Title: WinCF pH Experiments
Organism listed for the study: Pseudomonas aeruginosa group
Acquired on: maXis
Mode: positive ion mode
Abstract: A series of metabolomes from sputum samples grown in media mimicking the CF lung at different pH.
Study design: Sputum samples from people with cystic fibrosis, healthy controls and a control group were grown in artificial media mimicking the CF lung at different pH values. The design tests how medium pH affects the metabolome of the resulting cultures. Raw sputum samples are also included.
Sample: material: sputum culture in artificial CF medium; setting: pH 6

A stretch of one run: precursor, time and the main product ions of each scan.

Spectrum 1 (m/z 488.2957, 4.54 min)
mz = [158.9199,243.2116,258.8948,267.1183,304.2139,339.2830,414.2755,470.2827,472.2898,488.2964];
intensity = [109,109,118,128,135,148,120,154,114,1000];

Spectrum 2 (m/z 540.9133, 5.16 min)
mz = [152.9994,202.9505,210.0669,352.9464,354.9452,379.0338,380.0370,381.0307,538.9112,540.9098];
intensity = [314,189,606,817,1000,777,215,797,173,564];

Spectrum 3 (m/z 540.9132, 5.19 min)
mz = [152.9987,210.0662,352.9464,354.9439,379.0342,380.0378,381.0301,382.0335,538.9136,540.9107];
intensity = [232,513,786,1000,998,332,999,214,302,479];

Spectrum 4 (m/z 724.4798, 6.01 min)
mz = [89.0741,266.8811,286.8255,289.2917,318.9782,435.3624,437.1922,438.1965,624.3934,707.3105];
intensity = [128,105,121,143,123,127,1000,201,132,105];

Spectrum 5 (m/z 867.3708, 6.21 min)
mz = [135.0028,301.0492,417.2060,437.1909,453.1669,454.1723,455.1646,605.5514,632.7951,733.2466];
intensity = [71,56,57,89,1000,234,155,79,60,59];

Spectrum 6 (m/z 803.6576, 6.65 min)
mz = [184.0728,185.0804,264.2677,436.1919,475.2053,491.4354,650.2000,661.9359,675.0725,803.6636];
intensity = [1000,91,142,84,110,112,88,108,90,110];

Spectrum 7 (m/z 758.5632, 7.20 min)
mz = [184.0726,185.0761,264.2638,265.2762,321.2391,361.2409,375.7712,414.1631,460.3865,463.1689];
intensity = [1000,135,145,156,167,119,95,91,96,110];

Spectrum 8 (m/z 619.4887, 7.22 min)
mz = [184.0731,317.2080,318.2096,319.2216,321.1885,321.2406,322.2434,341.3033,435.2046,488.2328];
intensity = [163,227,358,237,208,1000,358,320,167,144];

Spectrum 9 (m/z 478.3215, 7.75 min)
mz = [83.0810,177.0696,184.0714,184.1109,229.0879,264.2410,265.1433,343.2597,433.4068,478.3207];
intensity = [114,159,101,126,134,114,101,144,99,1000];

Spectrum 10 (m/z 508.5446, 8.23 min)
mz = [153.0559,175.1019,184.0732,189.0089,228.1863,256.2704,257.2756,314.2985,332.3507,508.5429];
intensity = [68,75,82,68,69,116,95,71,71,1000];

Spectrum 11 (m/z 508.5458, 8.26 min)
mz = [118.0848,256.2614,270.2788,284.2970,343.2932,369.3346,418.2509,452.3565,461.4193,508.5450];
intensity = [98,231,156,88,103,114,107,92,88,1000];

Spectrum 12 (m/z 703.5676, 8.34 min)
mz = [93.0689,184.0719,199.0815,296.3014,345.3172,563.5367,565.5468,566.5594,659.2857,660.2885];
intensity = [69,1000,68,65,66,84,142,68,179,177];

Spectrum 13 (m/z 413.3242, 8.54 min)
mz = [86.0939,104.1040,165.1255,184.0783,264.2655,265.2633,324.3311,328.0741,398.3776,413.3249];
intensity = [136,136,126,334,125,123,236,123,143,1000];

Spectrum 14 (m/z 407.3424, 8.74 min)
mz = [102.0916,109.1013,121.0976,184.0730,185.0816,199.1127,203.1780,264.2727,300.0570,407.3429];
intensity = [133,146,127,283,131,136,125,170,146,1000];

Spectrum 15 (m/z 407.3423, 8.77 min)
mz = [95.0607,135.1186,164.1088,172.8053,182.0824,184.0733,237.2255,264.2664,335.9520,407.3432];
intensity = [81,77,82,86,133,238,77,248,87,1000];

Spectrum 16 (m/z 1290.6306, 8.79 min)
mz = [637.3060,638.3073,654.3338,655.3395,656.3452,659.2839,659.3979,660.2881,703.5850,836.6079];
intensity = [1000,305,247,80,76,264,65,74,89,73];

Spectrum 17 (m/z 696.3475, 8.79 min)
mz = [184.0704,525.1793,526.1868,581.2422,582.2457,637.3060,638.3036,659.2883,659.3808,660.2884];
intensity = [89,91,67,436,196,547,149,1000,67,155];

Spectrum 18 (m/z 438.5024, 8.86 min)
mz = [113.1181,135.1141,137.1318,156.1357,173.0381,179.1418,280.3034,309.3006,322.1425,438.5038];
intensity = [155,152,137,155,208,137,193,144,144,1000];

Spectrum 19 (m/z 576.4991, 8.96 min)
mz = [104.1034,166.0883,184.0732,219.1733,225.1369,298.3132,299.2556,299.3071,573.5473,576.5037];
intensity = [142,167,144,345,135,1000,139,201,144,523];

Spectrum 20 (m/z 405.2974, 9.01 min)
mz = [86.0947,96.0847,119.0896,133.1180,171.1108,182.0808,184.0708,251.0516,265.2662,283.2614];
intensity = [437,415,328,333,323,317,1000,339,514,536];

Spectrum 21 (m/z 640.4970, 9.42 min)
mz = [95.0857,132.1015,133.0858,203.1297,251.2310,283.2617,284.2614,287.3238,431.2573,453.4246];
intensity = [130,71,121,72,75,1000,189,79,87,86];

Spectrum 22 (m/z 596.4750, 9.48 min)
mz = [105.1044,184.0698,283.2628,283.3056,284.2681,285.2727,286.3138,316.3322,411.3858,505.4960];
intensity = [77,186,1000,74,201,99,109,85,151,94];

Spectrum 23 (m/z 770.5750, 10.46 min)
mz = [184.0726,185.0797,625.5041,626.5336,627.5333,628.5377,759.5567,760.5821,766.8065,768.5527];
intensity = [1000,140,124,111,446,224,167,239,102,203];

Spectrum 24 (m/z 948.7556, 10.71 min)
mz = [283.1523,285.1510,286.3040,289.1786,607.3958,608.3947,609.4042,663.4522,664.4548,665.4541];
intensity = [246,207,246,443,522,484,203,1000,871,238];

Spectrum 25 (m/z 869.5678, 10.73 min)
mz = [124.0863,150.0680,165.1128,184.0739,204.1186,205.1082,207.1239,208.1113,209.1055,209.1517];
intensity = [116,198,89,184,78,98,1000,395,225,88];

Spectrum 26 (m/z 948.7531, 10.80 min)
mz = [283.1731,285.1317,288.2854,289.1749,551.3248,607.3884,608.3930,663.4489,664.4553,665.4549];
intensity = [132,132,174,263,203,395,307,1000,484,318];

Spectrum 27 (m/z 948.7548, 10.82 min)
mz = [285.1309,286.1335,288.2884,289.1766,551.3256,607.3908,608.3917,663.4513,663.5353,664.4569];
intensity = [127,132,183,199,114,403,222,1000,118,382];

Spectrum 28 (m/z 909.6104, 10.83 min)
mz = [124.0867,165.1135,184.0702,243.1179,244.1506,245.1360,247.1667,248.1659,249.1357,251.1997];
intensity = [687,98,122,123,102,207,1000,399,300,127];

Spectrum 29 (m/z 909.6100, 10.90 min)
mz = [124.0856,242.1339,246.1232,247.1664,248.1678,249.1350,250.1342,305.9766,306.9834,311.3033];
intensity = [731,130,172,1000,303,170,177,152,130,123];

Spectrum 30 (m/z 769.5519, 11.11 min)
mz = [120.9651,164.0068,184.0724,605.5519,627.5345,628.5208,629.5509,725.5042,766.6249,769.5494];
intensity = [309,554,1000,257,338,194,240,283,235,245];

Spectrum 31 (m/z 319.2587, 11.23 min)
mz = [95.0859,97.0479,110.0577,125.0939,149.0955,151.1047,163.1107,236.1015,260.2143,319.2589];
intensity = [822,767,849,891,808,753,904,1000,835,822];

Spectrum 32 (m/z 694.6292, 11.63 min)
mz = [119.0828,184.0752,264.2674,272.1846,632.6365,690.7789,691.4626,691.7906,692.5848,694.6298];
intensity = [213,292,442,222,208,302,210,246,196,1000];

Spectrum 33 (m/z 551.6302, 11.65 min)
mz = [226.2514,254.2863,268.3003,270.3113,282.3161,284.2926,286.3005,324.3579,534.5601,551.6292];
intensity = [293,905,304,366,279,355,268,247,669,1000];

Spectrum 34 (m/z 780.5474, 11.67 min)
mz = [146.9810,184.0700,482.5298,483.3645,510.5463,578.5201,597.4856,598.4953,723.4921,780.5477];
intensity = [260,1000,182,228,186,162,273,180,273,301];

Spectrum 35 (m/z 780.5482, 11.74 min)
mz = [124.0134,146.9809,184.0714,578.5174,597.4868,599.4974,722.4745,723.4924,724.4991,780.5495];
intensity = [153,492,1000,142,215,252,156,253,140,494];

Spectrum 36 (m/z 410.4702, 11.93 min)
mz = [85.1044,105.0725,119.0827,149.1294,203.1809,273.1493,281.1376,354.2065,368.3869,410.4711];
intensity = [138,118,122,173,118,133,120,197,173,1000];

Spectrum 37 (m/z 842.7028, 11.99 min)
mz = [184.0718,264.2687,265.2725,279.2903,644.6251,662.6473,663.6368,824.6920,839.6629,840.6538];
intensity = [1000,431,288,281,285,353,285,303,257,449];

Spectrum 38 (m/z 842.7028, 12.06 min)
mz = [184.0716,184.0977,264.2660,466.5348,644.6346,645.6317,662.6456,779.6017,824.6879,840.6437];
intensity = [1000,203,468,178,390,167,191,183,282,366];

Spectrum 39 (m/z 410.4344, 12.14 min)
mz = [94.0688,158.1495,159.1753,210.1214,214.2592,215.1475,228.2286,263.1819,280.2928,410.4362];
intensity = [113,231,104,109,129,115,105,107,105,1000];

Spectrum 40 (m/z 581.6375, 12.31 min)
mz = [95.0897,254.2848,282.3134,284.2890,492.5501,493.5514,536.5766,537.5796,538.5829,579.4683];
intensity = [252,529,286,386,358,240,1000,672,293,277];

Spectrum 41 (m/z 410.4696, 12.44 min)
mz = [59.9777,100.1108,106.0601,140.1085,165.0598,179.1840,185.1291,203.1835,243.2840,410.4695];
intensity = [139,105,108,125,101,101,120,103,103,1000];

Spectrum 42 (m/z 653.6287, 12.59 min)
mz = [252.2661,253.2757,264.2676,265.2697,266.2752,282.2776,283.2825,536.5826,616.5995,632.6119];
intensity = [175,62,1000,200,67,202,79,55,88,69];

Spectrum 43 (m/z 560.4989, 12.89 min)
mz = [97.0731,111.1107,123.0809,188.0752,223.1959,270.3145,308.2764,522.5549,558.5521,560.4988];
intensity = [109,137,154,111,107,218,111,126,147,1000];

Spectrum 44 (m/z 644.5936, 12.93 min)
mz = [124.0877,139.0726,264.2687,265.2726,282.2798,298.2550,611.5986,641.5220,641.6693,644.5883];
intensity = [317,166,1000,274,529,209,163,178,192,901];

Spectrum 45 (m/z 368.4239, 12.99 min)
mz = [81.0676,101.0668,107.0923,147.1261,151.1145,177.1568,213.1115,324.3285,332.7674,368.4229];
intensity = [149,138,149,140,116,124,122,475,124,1000];

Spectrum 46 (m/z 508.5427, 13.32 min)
mz = [169.0317,184.0712,211.0532,227.0555,267.1449,310.9523,312.3314,329.8944,339.2350,508.5450];
intensity = [144,318,180,160,140,168,269,138,144,1000];

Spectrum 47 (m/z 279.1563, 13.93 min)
mz = [84.9577,121.0286,133.1019,149.0212,162.0423,169.9141,169.9556,187.9281,212.9055,225.9127];
intensity = [122,132,126,1000,120,176,152,120,138,128];
